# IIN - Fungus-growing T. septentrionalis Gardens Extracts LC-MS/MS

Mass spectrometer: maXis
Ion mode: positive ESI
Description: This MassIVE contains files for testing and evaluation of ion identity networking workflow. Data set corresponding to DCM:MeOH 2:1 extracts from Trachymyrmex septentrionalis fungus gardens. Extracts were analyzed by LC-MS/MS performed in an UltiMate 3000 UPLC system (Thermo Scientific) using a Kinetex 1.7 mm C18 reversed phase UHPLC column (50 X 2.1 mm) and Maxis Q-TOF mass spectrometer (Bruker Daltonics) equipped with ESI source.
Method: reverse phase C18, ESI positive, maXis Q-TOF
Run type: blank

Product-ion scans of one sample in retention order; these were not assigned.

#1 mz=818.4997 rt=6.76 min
strong (>30%): 95.0984 523.4793 524.4795
medium (5-30%): 111.1135 123.1185 216.0675 216.8841 224.1672 299.2680 351.0639 460.7134 490.2101 523.4395 525.4691 643.2120 722.4362 722.4579 732.4248

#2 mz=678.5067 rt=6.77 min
strong (>30%): 109.1050 523.4360 523.4834 524.4813
medium (5-30%): 95.0903 97.0937 111.1199 123.1152 125.1366 137.1350 151.1484 156.0469 225.2317 337.1063 524.5451 525.4869
weak (<5%): 113.1337 525.5351

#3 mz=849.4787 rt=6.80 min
strong (>30%): 299.2579 300.2665
medium (5-30%): 168.0826 270.2342 275.7667 286.1015 299.1610 300.2188 301.2494 301.2967 303.1953 327.2810 413.2965 435.2480 436.2814 523.4794 524.4367 534.2249

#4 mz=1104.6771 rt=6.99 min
strong (>30%): 682.6515 683.6665
medium (5-30%): 204.0868 233.2590 250.1914 283.2683 300.2997 523.4800 650.2411 664.6210 664.6948 665.5931 680.6276 682.5533 684.6454 746.8672 922.3708 1100.0663

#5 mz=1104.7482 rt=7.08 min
strong (>30%): 682.5254 682.6173 683.6055 683.6798
medium (5-30%): 299.2657 300.2712 394.2711 499.3119 551.4697 560.3716 563.4825 646.6320 664.6100 665.6078 684.7012 717.2145 829.2456 942.6288

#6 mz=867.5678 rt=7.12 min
strong (>30%): 168.0627 184.0345 193.1011 248.0318 284.0532 291.0770
medium (5-30%): 126.0569 126.0730 127.0750 142.0256 150.0532 185.0525 206.0223 249.0544 266.0482 273.0582 309.0721 327.1005

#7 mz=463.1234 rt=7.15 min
strong (>30%): 207.0172 207.0377 223.0621 225.0436 281.0400 281.0639 299.0631 300.0542 301.0696
medium (5-30%): 224.0514 226.0440 227.0645 266.9863 282.0526 284.9965 299.1170 300.0911 417.1136

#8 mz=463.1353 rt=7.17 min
strong (>30%): 149.0512 207.0025 207.0303 223.0569 223.0966 224.0750 224.1122 225.0348 226.0589 281.0534 299.0504 299.0763 300.0447 300.0677
medium (5-30%): 167.0563 283.0405 285.0315 301.0945

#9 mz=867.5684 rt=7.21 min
strong (>30%): 142.0372 168.0689 184.0341 193.1013 291.0566 291.0793 309.1049
medium (5-30%): 126.0559 151.0906 166.0252 248.0257 249.0678 266.0321 266.0558 284.0424 284.0681 309.0807 327.0676

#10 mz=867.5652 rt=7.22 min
strong (>30%): 168.0662 184.0364 193.1027 249.0630 284.0577 291.0843
medium (5-30%): 126.0552 142.0339 150.0497 151.0858 194.1059 231.0536 248.0361 266.0483 292.0680 309.0502 309.0921 327.1038

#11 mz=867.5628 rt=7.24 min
strong (>30%): 142.0299 168.0652 184.0334 193.1039 206.0127 266.0366 266.0620 284.0562 291.0591 327.0740
medium (5-30%): 126.0542 150.0534 166.0231 169.0780 193.0809 249.0383 284.0259 309.0522

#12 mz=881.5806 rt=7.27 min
strong (>30%): 168.0631 184.0387 284.0533 291.0670 309.0798 327.0858
medium (5-30%): 142.0264 150.0646 166.0290 169.0702 186.0674 193.0897 248.0301 249.0554 266.0422 273.0725 292.0774 328.1014

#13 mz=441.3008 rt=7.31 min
strong (>30%): 168.0760
medium (5-30%): 95.0953 124.0604 126.0616 142.0299 151.0964 166.0413 168.0342 169.0771 184.0460 206.0305 232.0511 248.0107 249.0681 250.0542 266.0356 273.0378 284.0627

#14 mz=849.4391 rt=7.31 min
strong (>30%): 299.2651 299.2995 300.2663
medium (5-30%): 97.1013 111.1229 135.1409 155.0188 223.1958 282.1515 300.2162 301.2726 301.3336 405.0348 423.2520 523.4992 524.5183 651.3611 665.5278

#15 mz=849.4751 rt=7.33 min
strong (>30%): 299.2420 299.2645 300.2468
medium (5-30%): 111.1359 138.1449 158.9744 203.0871 249.0324 251.0479 260.7953 288.8590 300.3069 435.2231 457.1950 475.3585 523.4767 523.5239 785.4995

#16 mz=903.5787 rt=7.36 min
strong (>30%): 306.0232 306.0582 349.0213 349.0721 349.1133 350.0971 860.4582
medium (5-30%): 203.1114 302.0648 305.9667 306.0959 322.0045 605.2017 780.4896 780.5448 781.5212 860.5914 861.6203

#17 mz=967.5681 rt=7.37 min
strong (>30%): 967.5538
medium (5-30%): 126.0493 355.9250 391.0600 433.2242 435.1396 566.1484 628.3549 667.4163 704.6061 705.5553 753.5390 792.4247 911.6365 912.5121 925.5667 926.5493 927.4576

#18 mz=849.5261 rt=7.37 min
strong (>30%): 299.2564
medium (5-30%): 123.1141 125.1275 134.0225 155.0032 243.2360 299.3049 300.2330 300.2575 301.2599 413.1849 463.3460 494.1522 523.4997 551.8223
weak (<5%): 541.1754 650.2617 775.3487

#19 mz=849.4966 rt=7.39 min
strong (>30%): 299.2475
medium (5-30%): 97.0968 178.0707 207.2167 229.0476 298.9314 299.1854 299.3127 300.2457 300.2824 313.2636 453.2362 487.2332 523.2253 523.4446 523.4903 524.4504 524.4808

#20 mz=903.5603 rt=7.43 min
strong (>30%): 306.0322 349.0905 860.5378
medium (5-30%): 187.9998 190.0234 226.0466 226.0698 288.0239 289.0261 306.1276 307.0391 350.0830 429.0338 577.4663 577.5271 780.5247 860.4553 861.5452

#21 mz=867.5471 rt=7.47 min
strong (>30%): 142.0325 168.0710 184.0442 266.0496 291.0727 291.1135 309.0286 309.0943 327.0809 327.1097
medium (5-30%): 168.0314 248.0425 284.0377 284.0614 284.0793 292.0697 292.0923 309.0608

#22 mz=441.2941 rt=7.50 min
strong (>30%): 109.1176 126.0643 168.0495 168.0745 193.0957 206.0370 248.0242 248.0609 266.0442 291.0831 309.0685
medium (5-30%): 134.0711 142.0408 184.0375 184.0540 186.0410 249.0230 249.0468

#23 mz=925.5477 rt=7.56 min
strong (>30%): 925.5582
medium (5-30%): 144.0703 167.9854 168.0566 218.0023 291.0624 299.2677 300.2678 371.0547 387.0551 430.1096 455.1822 594.4591 666.6265 669.2767 780.5984 795.3853 922.0298

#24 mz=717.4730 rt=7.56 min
strong (>30%): 195.0062
medium (5-30%): 137.1323 164.0085 192.1745 197.0012 237.2238 265.2440 294.1775 340.3181 420.2085 500.3440 523.4717 543.8979 545.4019 575.4983 576.5172 577.5149 586.4040

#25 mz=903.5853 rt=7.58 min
strong (>30%): 903.5953
medium (5-30%): 306.0384 349.0856 860.5341
weak (<5%): 116.0145 120.9746 184.0394 203.1098 350.0783 620.2623 706.3741 780.5981 782.5596 842.5038 860.4624 861.4600 861.5325 862.5601

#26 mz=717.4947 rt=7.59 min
strong (>30%): 195.0004
medium (5-30%): 111.1183 138.1358 155.0139 164.0058 239.2308 313.2589 340.2932 409.1960 523.4406 524.4703 575.4960 576.5169 577.5291 593.3865 618.5501 714.4695 717.4872

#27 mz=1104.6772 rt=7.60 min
strong (>30%): 682.6010 682.6626 683.6449 683.6743
medium (5-30%): 299.2329 321.0537 428.1788 539.4741 664.5856 666.6429 681.5664 683.5743 683.7263 684.6331 684.6900 684.7516 854.8776 925.5804

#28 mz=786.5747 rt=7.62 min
strong (>30%): 184.0473 184.0787
medium (5-30%): 98.9893 125.9946 179.0916 184.0142 185.0725 237.0676 278.9415 313.2418 523.4017 578.4811 598.5049 653.1249 673.0696 722.3665 728.5034 752.3438

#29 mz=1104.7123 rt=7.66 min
strong (>30%): 682.5516 682.6354 683.6008 683.6682
medium (5-30%): 265.2508 282.3081 300.3697 322.2889 364.3568 466.2024 649.8694 664.6114 664.6521 683.5382 901.5808 1000.3484 1064.2412 1102.7610

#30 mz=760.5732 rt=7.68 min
strong (>30%): 184.0567 184.0827
medium (5-30%): 95.0763 98.9660 109.1000 152.1539 165.9901 185.0538 185.0933 197.0338 414.2845 612.0074 722.4087 722.4675 722.5128 722.5577 723.3937 723.5399

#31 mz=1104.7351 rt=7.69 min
strong (>30%): 682.6340 683.6280 684.6232
medium (5-30%): 284.0567 300.2611 347.3299 443.3333 549.4712 594.2010 680.5817 682.7335 683.6846 712.4283 907.0333 926.5527 942.7214 952.3140 986.5427

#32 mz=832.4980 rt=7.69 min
strong (>30%): 537.4805
medium (5-30%): 139.1416 198.0840 290.9943 296.0125 299.1906 299.2429 311.0467 396.2653 510.5006 536.4244 538.4774 543.0187 563.4634 564.3590 577.2627 584.1689 829.9404

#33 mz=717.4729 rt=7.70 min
strong (>30%): 195.0021 575.4933
medium (5-30%): 111.1077 137.1447 138.1444 164.0284 172.0407 195.0464 196.0080 419.1936 455.3656 523.4243 545.4582 577.3828 577.4809 578.5195 578.5647 685.4542

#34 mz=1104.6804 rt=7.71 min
strong (>30%): 682.5848 682.6339 683.6328
medium (5-30%): 261.0203 299.2459 300.2521 552.4943 681.3918 681.5959 681.6401 683.7624 684.6331 685.6552 925.5683 926.5528 942.6497 969.7841 1068.2499

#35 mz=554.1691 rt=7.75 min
strong (>30%): 207.0530 223.0421 223.0816 225.0283 225.0615 266.9796 284.9844 285.0142 285.0443 299.0371 299.0747 300.0201 355.0340 355.0717 356.0484
medium (5-30%): 207.0080 224.0778 267.0363

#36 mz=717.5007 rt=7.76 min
strong (>30%): 195.0052
medium (5-30%): 114.1014 120.9665 123.1319 137.1288 198.9769 239.2651 294.1365 420.2212 521.4752 523.4715 523.5092 545.3542 575.4684 576.5105 577.5352 577.5830 577.6392

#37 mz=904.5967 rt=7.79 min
strong (>30%): 305.9695 306.0205 306.0461 306.0960 349.0595
medium (5-30%): 190.0837 288.0642 307.0536 349.1281 350.0905 350.1221 577.5670 860.4585 860.5417 860.6590 861.4231 861.5201 861.5784

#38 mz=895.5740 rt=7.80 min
strong (>30%): 156.0420 168.0635 198.0525 249.0477 284.0421 341.1111
medium (5-30%): 126.0632 150.0483 151.0815 186.0791 198.0866 291.0588 291.0807 306.0603 323.1107 327.0844 423.1845 577.4331

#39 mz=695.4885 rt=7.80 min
strong (>30%): 299.2436 299.2628 523.4643 523.4894 524.4847 551.4963
medium (5-30%): 95.0711 111.1190 115.0865 151.1456 151.1571 179.1723 225.2464 283.2762 524.4130 538.4689 551.4645 597.4778

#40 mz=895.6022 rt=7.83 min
strong (>30%): 168.0690 198.0508 266.0311 284.0586 291.0639 306.0260 323.1050 327.0751 341.0983 341.1335
medium (5-30%): 126.0536 169.0768 248.0312 249.0738 266.0562 273.0681 327.1147 810.5402

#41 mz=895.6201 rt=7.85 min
strong (>30%): 150.0537 151.0826 156.0403 168.0653 184.0370 198.0603 249.0770 266.0354 284.0466 323.1024 341.0876 341.1278
medium (5-30%): 126.0588 291.0770 305.0646 309.0582 324.1217 327.0972

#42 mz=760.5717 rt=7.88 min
strong (>30%): 184.0704
medium (5-30%): 109.1044 111.0892 127.0396 181.9795 184.1114 185.0715 186.0699 247.9802 575.4783 630.0054 705.5972 722.5283 723.5374 760.5715
weak (<5%): 306.3016 315.1631 635.3773

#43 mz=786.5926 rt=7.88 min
strong (>30%): 184.0238 184.0785
medium (5-30%): 111.0962 137.0193 146.9586 162.9625 183.9348 185.0314 185.1009 239.1560 244.0022 277.2686 455.0924 524.4642 723.3317 783.5463 784.3428 784.6703

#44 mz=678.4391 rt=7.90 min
strong (>30%): 523.4707 537.4878
medium (5-30%): 524.4784 525.4779 538.4900
weak (<5%): 299.2611 539.4899

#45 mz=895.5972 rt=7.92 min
strong (>30%): 168.0685 198.0458 266.0332 284.0538 323.0965 323.1507 341.0896 341.1270
medium (5-30%): 122.0483 150.0519 156.0421 184.0353 193.0920 248.0121 250.0680 306.0780 324.1111 342.1149

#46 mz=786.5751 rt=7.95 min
strong (>30%): 184.0558 184.0936
medium (5-30%): 146.9541 151.1253 164.0204 185.0391 199.1555 201.1069 205.0803 265.9154 353.3886 401.2781 452.0953 575.4421 679.3929 685.5396 725.3850 751.6810

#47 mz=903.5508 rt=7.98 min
strong (>30%): 306.0301 349.0732
medium (5-30%): 151.1412 184.0794 227.0607 270.0080 305.9135 307.0283 349.1114 350.0557 350.0867 351.0714 509.4589 577.4630 860.4072 860.4657 860.5181 861.4767

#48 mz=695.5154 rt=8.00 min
strong (>30%): 299.2569 523.3741 523.4744 524.3884 524.4540
medium (5-30%): 109.1198 123.1350 299.1949 333.0314 407.1360 523.5598 523.6217 524.5291 537.4903 550.4528 551.4378 551.4945 552.5180

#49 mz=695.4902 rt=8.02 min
strong (>30%): 95.0924 152.1604 299.2404 523.3892 523.4755 523.5576
medium (5-30%): 107.0900 115.0864 157.0198 278.2445 299.2905 300.2686 377.1023 524.4332 524.4719 525.3792 525.4780 538.5035

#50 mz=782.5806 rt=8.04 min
strong (>30%): 184.0453 184.0851
medium (5-30%): 184.0103 186.0992 401.2130 416.1622 508.4834 524.4229 525.5459 599.4295 607.5568 695.5018 714.7262 722.2938 722.4943 723.4141 723.6249 763.5618

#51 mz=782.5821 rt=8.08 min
strong (>30%): 184.0842
medium (5-30%): 100.9972 141.0465 146.9881 184.0369 185.0996 186.0330 251.2622 305.9992 311.3471 411.3901 457.3047 457.4378 472.2588 523.4713 578.5547 600.4866 725.5751

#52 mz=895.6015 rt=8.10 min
strong (>30%): 156.0478 168.0356 168.0780 186.0505 198.0187 198.0522 198.0777 198.0933 323.0908 323.1687 341.0957 341.1389
medium (5-30%): 263.1210 284.0285 284.0464 323.1350 340.9958 341.2198

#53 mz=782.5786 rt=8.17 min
strong (>30%): 184.0700
medium (5-30%): 104.0864 184.0202 184.1275 184.1530 185.0615 185.0779 209.0627 543.0345
weak (<5%): 124.9955 144.1098 246.0610 502.3689 520.3265 707.2107 722.2356 727.5735 780.6530

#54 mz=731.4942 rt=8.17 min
strong (>30%): 184.0806 194.9692 195.0043 195.0238
medium (5-30%): 144.0910 184.0510 195.0672 203.1510 239.2181 280.2540 311.2528 383.3239 469.3554 533.0029 591.4567 593.5657 727.5518 729.4634

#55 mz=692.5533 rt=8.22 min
strong (>30%): 523.4106 523.4752 537.4454 537.5002 538.4883 538.5298 538.5693 549.5018 551.4766
medium (5-30%): 137.1100 280.2749 299.2925 535.4315 549.5703 550.5063 551.5117 551.5621 552.5427

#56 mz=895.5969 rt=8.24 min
strong (>30%): 126.0527 151.0844 168.0622 184.0335 198.0531 248.0317 266.0524 284.0459 291.0726 309.0802 327.0892
medium (5-30%): 142.0256 156.0435 193.0986 323.0980 341.1121 342.1103 523.4814

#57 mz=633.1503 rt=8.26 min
strong (>30%): 633.1458
medium (5-30%): 223.0612 299.0546 355.0702 357.0685
weak (<5%): 149.0448 208.0291 225.0603 226.0444 227.0414 269.0118 285.0064 300.0580 301.0602 356.0825 358.0580 359.0689 360.0348

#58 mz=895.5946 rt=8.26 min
strong (>30%): 168.0672 184.0416 193.1000 248.0331 266.0439 284.0566 291.0755 309.0796 327.0951 341.1072
medium (5-30%): 142.0292 150.0453 151.0887 156.0385 166.0267 231.0586 249.0667 273.0713

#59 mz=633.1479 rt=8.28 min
strong (>30%): 207.0449 225.0633 355.0755
medium (5-30%): 224.0532 224.0759 226.0322 227.0586 266.9863 268.9605 283.0224 285.0014 285.0386 301.0611 342.0082 355.1063 356.0801 357.0548 357.0887

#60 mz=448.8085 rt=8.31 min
strong (>30%): 126.0420 126.0615 168.0701 193.1073 206.0202 248.0410 249.0600 284.0456 284.0710 291.0527
medium (5-30%): 123.1211 142.0238 151.1070 166.0322 184.0548 249.1007 284.0102 310.0890

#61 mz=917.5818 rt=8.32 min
strong (>30%): 306.0451 349.0773
medium (5-30%): 104.1062 191.0604 217.1142 226.0923 288.0277 289.0349 307.0070 349.0270 350.0967 385.1924 537.4549 592.4916 632.3245 794.5916 802.3046 874.5096

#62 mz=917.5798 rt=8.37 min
strong (>30%): 306.0458 349.0805 917.5828
medium (5-30%): 190.0424 206.1360 288.0333 288.0666 306.1122 307.0399 308.0235 350.0760 591.4688 592.4666 874.4564 874.5072 874.5548 875.4905 875.5615

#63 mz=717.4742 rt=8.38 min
strong (>30%): 195.0054
medium (5-30%): 109.0983 111.1281 123.1147 177.0010 253.2477 401.2191 419.2157 420.2278 523.4918 559.4720 560.5042 575.4463 575.4890 575.5643 576.5145 576.5564 577.5380

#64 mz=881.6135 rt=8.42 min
strong (>30%): 150.0537 168.0707 184.0351 193.0802 206.0186 249.0677 266.0261 266.0507 273.0689 284.0332 291.0703 309.0706 327.0822
medium (5-30%): 142.0216 193.1029 248.0277 248.0578 249.0368

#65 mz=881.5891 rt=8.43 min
strong (>30%): 142.0222 168.0321 168.0713 249.0739 284.0579 291.0482 291.0926 309.0714
medium (5-30%): 184.0431 184.0705 193.0770 232.0439 247.9734 266.1080 309.0103 327.0261 327.0987 327.1570

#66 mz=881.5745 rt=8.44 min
strong (>30%): 168.0645 184.0677 193.1056 249.0690 327.0908
medium (5-30%): 166.0066 166.0355 193.0812 231.0153 248.0230 249.0484 266.0204 284.0228 284.0684 284.0937 291.0836 309.0690 309.1022

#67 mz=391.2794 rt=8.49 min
strong (>30%): 149.0163
medium (5-30%): 107.0772 149.9983 150.0712 184.8939 222.0193 225.0276 276.1201 333.1666

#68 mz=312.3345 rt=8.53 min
strong (>30%): 116.1041 207.1225 263.1342 265.2599 270.3072 272.8707

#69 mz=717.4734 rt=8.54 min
strong (>30%): 195.0019
medium (5-30%): 137.1278 196.9932 299.2712 299.3145 419.2157 523.4636 523.5424 524.4022 537.5686 575.4010 575.4534 575.5245 575.5771 576.5742 577.4664 577.5729 657.5335

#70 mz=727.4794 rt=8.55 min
strong (>30%): 107.0754 164.0115 195.0003 273.9550 299.2478 537.5056 563.4802 589.4985
medium (5-30%): 107.0916 177.0007 217.2275 235.1813 279.2649 345.0111 585.5128 683.5233 707.3888 725.3107

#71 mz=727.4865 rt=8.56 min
strong (>30%): 195.0199 727.4769
medium (5-30%): 95.1159 111.1240 194.9921 285.3137 304.2162 317.1464 337.2636 401.2027 433.2256 537.5234 551.4667 551.5093 586.4674 589.4946 629.4923 725.4291

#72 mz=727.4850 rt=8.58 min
strong (>30%): 195.0052 727.4785
medium (5-30%): 125.1527 147.0916 184.0334 195.0473 313.2785 319.2364 406.7473 537.4693 551.5699 552.5178 574.4124 589.5258 595.4274 707.5256 725.4473 725.5096

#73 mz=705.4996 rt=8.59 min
strong (>30%): 194.9987 327.0770 327.1078 453.1722 453.2325 454.2101 563.4131 563.5022 579.2839 579.3368 579.3705 579.4257
medium (5-30%): 194.9519 247.2613 299.2196 453.3087 509.4304 580.3897

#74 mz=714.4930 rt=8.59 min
strong (>30%): 194.9969 523.4169
medium (5-30%): 120.9666 123.1171 164.0131 195.0244 401.1925 523.4825 524.4575 537.3795 537.4766 559.4332 560.4618 575.4136 575.4776 577.4576 577.5115 657.3773
